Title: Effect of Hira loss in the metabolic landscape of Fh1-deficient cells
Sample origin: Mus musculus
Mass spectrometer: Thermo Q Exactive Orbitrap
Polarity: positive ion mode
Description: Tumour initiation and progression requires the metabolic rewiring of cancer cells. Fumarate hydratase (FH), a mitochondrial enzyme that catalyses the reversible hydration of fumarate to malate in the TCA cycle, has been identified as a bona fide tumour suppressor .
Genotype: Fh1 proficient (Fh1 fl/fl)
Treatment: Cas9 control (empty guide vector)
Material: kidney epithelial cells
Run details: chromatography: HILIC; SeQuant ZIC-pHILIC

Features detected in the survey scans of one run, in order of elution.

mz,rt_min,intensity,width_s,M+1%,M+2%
450.018,11.81,2.4e5,6,-,-
184.066,11.83,1.1e6,17,-,-
731.386,11.83,3.1e5,8,-,-
148.080,11.83,3.0e5,24,-,-
506.013,11.83,2.2e5,6,-,-
86.096,11.85,6.9e5,22,-,-
76.076,11.85,4.3e5,9,-,-
122.081,11.85,3.3e5,5,-,-
248.087,11.87,3.9e5,9,-,-
198.113,11.87,2.8e5,28,-,-
310.095,11.87,2.7e5,27,-,-
731.496,11.87,2.6e5,8,-,-
90.091,11.89,2.5e6,6,-,-
223.074,11.89,3.3e5,9,-,-
610.183,11.89,2.5e5,31,-,-
180.102,11.89,2.5e5,32,-,-
250.988,11.89,2.4e5,32,-,-
416.860,11.93,1.2e6,22,-,-
438.842,11.93,6.6e5,29,-,-
336.894,11.93,6.5e5,29,-,-
353.920,11.93,2.4e5,13,-,-
433.886,11.95,6.1e5,22,-,-
130.050,11.97,2.9e6,97,-,-
146.980,11.97,2.2e6,34,-,-
102.128,11.97,2.1e6,51,-,-
118.086,11.97,1.6e6,7,-,-
257.149,11.97,1.4e6,325,-,-
98.984,11.97,7.2e5,16,-,-
212.078,11.97,5.7e5,9,-,-
228.123,11.97,5.2e5,179,-,-
190.957,11.97,4.9e5,28,-,-
84.064,11.97,4.6e5,21,-,-
324.059,11.97,4.4e5,14,-,-
156.138,11.97,4.4e5,22,-,-
188.958,11.97,4.1e5,18,-,-
205.143,11.97,4.0e5,58,-,-
176.962,11.97,3.9e5,25,-,-
288.144,11.97,3.5e5,66,-,-
212.128,11.97,3.5e5,6,-,-
84.044,11.97,3.4e5,6,-,-
102.055,11.97,3.3e5,6,-,-
170.058,11.97,3.3e5,10,-,-
94.065,11.97,3.2e5,8,-,-
117.091,11.97,3.0e5,5,-,-
112.076,11.97,2.8e5,22,-,-
81.017,11.97,2.8e5,5,-,-
111.092,11.97,2.6e5,15,-,-
170.081,11.97,2.4e5,12,-,-
143.118,11.97,2.3e5,7,-,-
212.062,11.97,2.3e5,20,-,-
224.092,11.97,2.3e5,10,-,-
205.082,11.99,8.0e5,10,-,-
166.086,11.99,4.4e5,49,-,-
165.102,11.99,2.7e5,6,-,-
221.138,11.99,2.3e5,17,-,-
276.155,12.01,3.6e5,9,-,-
537.165,12.06,2.5e5,52,53,-
88.076,12.08,1.8e6,9,-,-
79.021,12.10,2.3e6,8,-,-
172.097,12.10,3.0e5,44,-,-
263.053,12.10,2.9e5,9,-,-
358.875,12.18,2.3e5,29,-,-
191.066,12.22,1.1e6,9,-,-
98.984,12.22,6.5e5,39,-,-
243.026,12.22,4.5e5,21,-,-
297.159,12.22,3.9e5,139,-,-
261.037,12.22,3.2e5,9,-,-
120.081,12.27,2.3e5,7,-,-
205.154,12.29,1.6e6,14,13,-
184.066,12.31,4.7e5,16,-,-
212.081,12.33,1.1e6,16,-,-
212.112,12.33,7.3e5,31,-,-
484.275,12.33,7.2e5,9,22,13
291.129,12.33,6.1e5,9,-,-
212.075,12.33,4.8e5,5,-,-
212.117,12.33,3.2e5,10,-,-
155.081,12.33,2.4e5,23,-,-
388.253,12.33,2.3e5,9,-,-
400.244,12.35,2.6e6,407,-,-
383.217,12.35,2.0e6,322,-,-
519.178,12.35,5.0e5,12,17,-
567.061,12.35,4.6e5,7,-,-
212.059,12.35,4.0e5,12,-,-
273.037,12.35,3.3e5,12,-,-
258.153,12.35,2.6e5,30,-,-
230.140,12.35,2.5e5,8,-,-
246.133,12.35,2.4e5,19,-,-
665.038,12.35,2.3e5,9,-,-
589.043,12.37,6.0e5,10,-,-
170.057,12.37,3.3e5,13,-,-
160.076,12.39,4.6e5,21,-,-
177.055,12.45,3.2e5,55,-,-
336.180,12.45,3.0e5,29,-,-
161.092,12.45,3.0e5,16,-,-
74.097,12.47,2.3e6,15,4,-
136.112,12.47,2.3e6,412,-,-
146.980,12.47,2.1e6,28,-,-
177.051,12.47,1.8e6,8,-,-
118.086,12.47,1.5e6,280,-,-
186.016,12.47,1.3e6,9,-,-
134.045,12.47,1.3e6,7,-,-
175.144,12.47,1.0e6,10,-,-
165.113,12.47,9.1e5,90,-,-
86.060,12.47,9.0e5,70,-,-
164.128,12.47,6.5e5,14,-,-
100.076,12.47,5.0e5,16,-,-
184.065,12.47,4.7e5,15,-,-
86.071,12.47,4.4e5,9,-,-
100.039,12.47,3.6e5,6,-,-
99.055,12.47,3.3e5,30,-,-
212.070,12.47,3.2e5,7,-,-
96.064,12.47,3.1e5,5,-,-
130.159,12.47,3.0e5,10,-,-
262.143,12.47,2.9e5,5,-,-
348.028,12.47,2.5e5,26,-,-
76.039,12.47,2.4e5,8,-,-
106.086,12.47,2.4e5,6,-,-
167.107,12.47,2.4e5,9,-,-
232.117,12.53,3.1e5,48,-,-
88.076,12.55,2.1e6,16,-,-
427.095,12.55,1.4e6,9,18,-
401.247,12.55,5.7e5,305,-,-
137.115,12.55,2.7e5,55,-,-
110.060,12.55,2.3e5,7,-,-
358.875,12.55,2.3e5,10,-,-
303.047,12.57,2.4e5,7,-,-
261.037,12.60,7.3e5,9,-,-
283.018,12.60,4.3e5,7,-,-
394.189,12.60,3.1e5,24,-,-
218.102,12.60,2.7e5,9,-,-
144.085,12.60,2.5e5,13,-,-
278.063,12.62,7.2e5,8,-,-
243.026,12.62,6.7e5,8,-,-
225.015,12.62,4.9e5,10,-,-
559.157,12.62,4.9e5,38,17,-
127.039,12.62,4.3e5,9,-,-
212.121,12.62,2.7e5,15,-,-
223.096,12.62,2.3e5,43,-,-
380.173,12.64,3.4e5,54,-,-
212.117,12.64,3.2e5,8,-,-
212.103,12.66,2.5e6,182,-,-
212.112,12.66,9.1e5,17,-,-
79.021,12.68,2.6e6,17,-,-
525.029,12.68,4.9e5,22,-,-
173.092,12.68,2.5e5,12,-,-
84.044,12.68,2.5e5,5,-,-
228.195,12.68,2.3e5,10,-,-
319.113,12.68,2.3e5,6,-,-
212.081,12.70,1.3e6,30,-,-
442.146,12.70,1.1e6,9,24,-
192.123,12.70,4.7e5,15,-,-
212.130,12.70,3.4e5,14,-,-
277.103,12.70,3.2e5,7,-,-
578.273,12.70,2.6e5,9,-,-
719.089,12.72,3.6e5,29,-,-
529.986,12.74,5.5e5,29,-,-
744.081,12.78,5.2e5,8,-,-
212.073,12.78,3.6e5,10,-,-
372.544,12.78,3.4e5,9,-,-
570.998,12.78,3.3e5,23,-,-
360.139,12.78,2.3e5,8,-,-
305.097,12.80,8.8e5,7,-,-
204.154,12.82,5.1e5,15,-,-
259.113,12.82,2.4e5,23,-,-
384.221,12.84,5.2e5,288,-,-
714.809,12.84,2.4e5,9,-,-
95.060,12.86,2.3e6,15,-,-
188.958,12.86,2.4e5,16,-,-
239.148,12.86,2.3e5,13,-,-
212.073,12.88,4.5e5,23,-,-
98.983,12.88,3.6e5,14,-,-
613.158,12.91,5.0e5,19,35,-
251.175,12.91,2.5e5,34,-,-
375.223,12.93,2.2e6,8,16,-
404.025,12.93,4.5e5,15,-,-
212.059,12.93,3.6e5,12,-,-
213.094,12.97,1.7e6,20,-,-
382.200,12.97,3.4e5,54,-,-
212.122,12.97,2.7e5,12,-,-
212.081,12.99,1.1e6,9,-,-
291.082,12.99,4.8e5,7,-,-
186.222,12.99,3.1e5,11,-,-
199.108,12.99,2.6e5,8,-,-
130.050,13.01,1.8e6,103,-,-
214.646,13.01,1.2e6,13,-,-
149.023,13.01,1.1e6,278,-,-
171.149,13.01,7.2e5,329,-,-
98.984,13.01,7.2e5,47,-,-
212.115,13.01,5.7e5,12,-,-
146.081,13.01,5.3e5,13,-,-
444.031,13.01,3.0e5,11,-,-
164.067,13.01,3.0e5,6,-,-
205.154,13.01,2.7e5,11,-,-
123.040,13.01,2.7e5,15,-,-
212.176,13.01,2.5e5,59,-,-
332.185,13.05,3.5e5,160,-,-
86.096,13.05,2.7e5,9,-,-
190.957,13.07,3.1e5,26,-,-
72.081,13.07,2.5e5,22,-,-
277.102,13.09,4.8e5,7,-,-
714.642,13.09,4.0e5,14,-,-
275.258,13.09,2.8e5,45,-,-
432.279,13.09,2.8e5,5,-,-
307.083,13.11,6.3e5,7,-,-
396.168,13.11,3.2e5,7,-,-
225.134,13.11,3.0e5,5,-,-
286.201,13.11,2.9e5,39,-,-
348.158,13.11,2.7e5,5,-,-
94.065,13.11,2.4e5,12,-,-
265.166,13.11,2.3e5,16,-,-
355.018,13.13,2.7e5,8,-,-
388.196,13.13,2.4e5,14,-,-
291.640,13.13,2.4e5,22,-,-
746.096,13.15,9.7e5,8,33,-
365.206,13.15,6.6e5,232,-,-
185.092,13.15,4.1e5,110,-,-
137.078,13.15,3.2e5,10,-,-
331.201,13.15,3.2e5,3,-,-
364.202,13.17,7.3e5,10,42,-
369.249,13.19,2.3e6,13,20,-
714.473,13.19,3.8e5,9,-,-
245.076,13.21,7.5e5,8,-,-
779.696,13.21,4.6e5,5,-,-
474.174,13.23,3.4e5,8,-,-
185.128,13.25,2.0e6,14,19,-
249.072,13.25,8.6e5,7,-,-
139.018,13.25,3.2e5,8,-,-
88.076,13.26,2.9e6,42,-,-
143.081,13.26,2.8e6,125,-,-
162.076,13.26,9.0e5,300,-,-
86.071,13.26,4.3e5,7,-,-
149.071,13.26,3.4e5,47,-,-
137.115,13.26,2.2e5,5,-,-
212.078,13.30,5.5e5,8,-,-
141.113,13.30,3.1e5,24,-,-
151.087,13.30,2.5e5,8,-,-
779.516,13.34,3.8e5,8,-,-
714.391,13.34,2.8e5,15,-,-
714.557,13.38,5.4e5,20,91,-
212.068,13.38,2.3e5,47,-,-
744.678,13.42,3.2e5,8,-,-
243.137,13.42,2.5e5,22,-,-
659.747,13.44,3.0e5,12,-,-
213.094,13.46,1.4e6,12,-,-
779.881,13.46,3.0e5,7,-,-
212.127,13.46,2.9e5,15,-,-
212.059,13.46,2.6e5,8,-,-
779.792,13.48,4.9e5,11,-,-
715.062,13.48,4.4e5,6,-,-
502.002,13.50,1.4e6,26,18,-
779.336,13.50,3.8e5,11,-,-
779.425,13.50,3.1e5,11,-,-
744.495,13.50,3.0e5,13,-,-
123.055,13.52,1.7e6,146,11,-
705.937,13.52,8.3e5,6,-,-
202.646,13.52,4.1e5,9,-,-
831.111,13.52,3.8e5,8,-,-
444.031,13.52,2.8e5,16,-,-
255.097,13.54,1.8e6,15,13,-
243.158,13.54,1.1e6,12,27,-
706.654,13.54,3.0e5,9,-,-
484.975,13.56,8.9e5,19,-,-
714.808,13.56,7.4e5,8,-,-
212.117,13.56,3.4e5,8,-,-
212.081,13.58,8.8e5,47,-,-
212.075,13.58,4.0e5,30,-,-
506.958,13.58,3.5e5,15,-,-
659.823,13.58,2.7e5,7,-,-
385.196,13.58,2.6e5,25,-,-
256.165,13.58,2.5e5,9,-,-
180.159,13.58,2.5e5,9,-,-
706.511,13.60,6.8e5,14,-,-
659.901,13.60,3.3e5,9,-,-
830.860,13.60,2.3e5,16,-,-
714.558,13.62,7.2e5,5,-,-
714.641,13.62,6.5e5,28,102,-
212.078,13.62,5.9e5,23,-,-
779.608,13.63,4.3e5,18,-,-
831.029,13.63,4.2e5,7,-,-
823.426,13.63,3.3e5,8,-,-
779.515,13.65,6.5e5,6,-,-
199.180,13.65,2.6e5,34,-,-
714.808,13.69,7.4e5,6,-,-
705.794,13.69,4.7e5,8,-,-
714.891,13.69,4.6e5,15,-,-
218.102,13.69,3.1e5,55,-,-
744.768,13.69,2.7e5,9,-,-
422.184,13.69,2.5e5,15,-,-
486.280,13.69,2.4e5,20,-,-
111.117,13.71,1.0e6,158,-,-
831.111,13.71,3.4e5,5,-,-
99.055,13.71,3.0e5,25,-,-
212.117,13.71,2.5e5,9,-,-
857.261,13.71,2.2e5,11,-,-
74.097,13.73,2.1e6,46,-,-
125.071,13.73,1.9e6,153,6,-
114.091,13.73,1.8e6,120,-,-
136.062,13.73,1.1e6,145,-,-
706.367,13.73,8.9e5,44,-,-
617.696,13.73,8.4e5,19,-,-
98.983,13.73,5.4e5,7,-,-
81.017,13.73,3.2e5,6,-,-
715.059,13.73,3.1e5,7,-,-
136.087,13.73,2.9e5,34,-,-
106.086,13.73,2.7e5,13,-,-
779.426,13.75,3.0e5,13,-,-
714.472,13.77,6.6e5,5,-,-
706.654,13.77,4.1e5,18,-,-
823.593,13.77,3.7e5,27,-,-
659.822,13.79,3.0e5,11,-,-
198.113,13.79,2.8e5,22,-,-
714.724,13.81,8.4e5,7,-,-
161.128,13.85,2.7e6,15,9,-
706.081,13.85,1.2e6,43,-,-
144.102,13.85,7.1e5,14,-,-
212.116,13.85,4.1e5,99,-,-
617.822,13.87,1.5e6,41,59,-
618.072,13.89,2.0e6,47,-,-
618.198,13.89,1.5e6,29,-,-
823.426,13.89,2.9e5,12,-,-
212.060,13.89,2.9e5,19,-,-
617.947,13.91,1.9e6,39,-,-
714.808,13.91,5.9e5,6,-,-
831.026,13.91,5.9e5,13,-,-
358.050,13.91,2.6e5,16,-,-
424.101,13.91,2.6e5,6,-,-
262.143,13.91,2.5e5,15,-,-
620.072,13.91,2.4e5,18,-,-
79.021,13.93,2.8e6,11,-,-
779.516,13.93,4.2e5,19,-,-
779.426,13.93,3.9e5,6,-,-
183.078,13.93,3.8e5,51,-,-
831.275,13.93,2.7e5,12,-,-
483.991,13.95,4.4e5,41,-,-
830.860,13.95,3.6e5,16,56,-
823.927,13.95,3.5e5,20,-,-
221.138,13.95,2.3e5,41,-,-
188.175,13.97,5.4e5,68,-,-
372.215,13.97,3.1e5,20,-,-
275.103,13.97,2.6e5,25,-,-
116.071,13.99,8.9e5,34,-,-
823.760,13.99,4.8e5,6,-,-
133.097,14.01,5.4e5,21,-,-
115.087,14.01,2.7e5,26,-,-
124.039,14.01,2.3e5,39,-,-
172.133,14.02,2.2e5,30,-,-
706.224,14.04,1.4e6,56,-,-
414.259,14.04,4.7e5,75,-,-
831.110,14.04,3.5e5,4,-,-
618.574,14.04,3.0e5,27,-,-
388.253,14.04,2.6e5,69,-,-
299.162,14.04,2.5e5,8,-,-
714.893,14.06,4.5e5,11,-,-
618.448,14.10,5.1e5,21,-,-
831.193,14.10,4.1e5,5,-,-
619.946,14.12,3.3e5,19,-,-
603.022,14.12,2.3e5,6,-,-
598.067,14.14,1.0e6,9,21,-
313.175,14.14,6.7e5,246,-,-
432.256,14.14,4.0e5,8,-,-
405.009,14.14,3.6e5,8,-,-
422.035,14.14,3.1e5,9,-,-
123.594,14.16,2.3e6,5,-,-
142.086,14.16,5.3e5,287,-,-
139.050,14.16,4.6e5,205,-,-
127.086,14.16,3.2e5,75,-,-
277.199,14.16,3.2e5,19,-,-
190.117,14.16,2.8e5,16,-,-
258.153,14.16,2.6e5,6,-,-
212.121,14.16,2.4e5,41,-,-
154.086,14.16,2.3e5,16,-,-
102.128,14.18,1.8e6,98,-,-
122.081,14.18,3.9e5,20,-,-
117.066,14.18,3.4e5,12,-,-
87.055,14.18,2.5e5,9,-,-
84.044,14.18,2.4e5,13,-,-
126.055,14.20,7.3e5,263,-,-
831.111,14.20,4.5e5,8,-,-
823.759,14.20,3.3e5,9,-,-
180.087,14.20,2.3e5,13,-,-
74.060,14.22,1.3e6,268,-,-
86.060,14.22,1.1e6,95,-,-
92.071,14.22,8.0e5,16,-,-
120.102,14.22,5.3e5,98,-,-
146.081,14.22,5.0e5,40,-,-
135.101,14.22,4.7e5,23,-,-
100.076,14.22,4.7e5,32,-,-
97.040,14.22,3.7e5,13,-,-
102.055,14.22,3.3e5,25,-,-
226.107,14.22,3.3e5,110,-,-
138.066,14.22,2.7e5,14,-,-
246.133,14.22,2.6e5,83,-,-
100.039,14.22,2.6e5,7,-,-
152.128,14.22,2.6e5,11,-,-
291.640,14.22,2.4e5,56,-,-
115.075,14.22,2.4e5,5,-,-
105.066,14.22,2.3e5,6,-,-
620.071,14.22,2.2e5,13,-,-
188.958,14.24,2.5e5,28,-,-
213.094,14.28,1.3e6,7,-,-
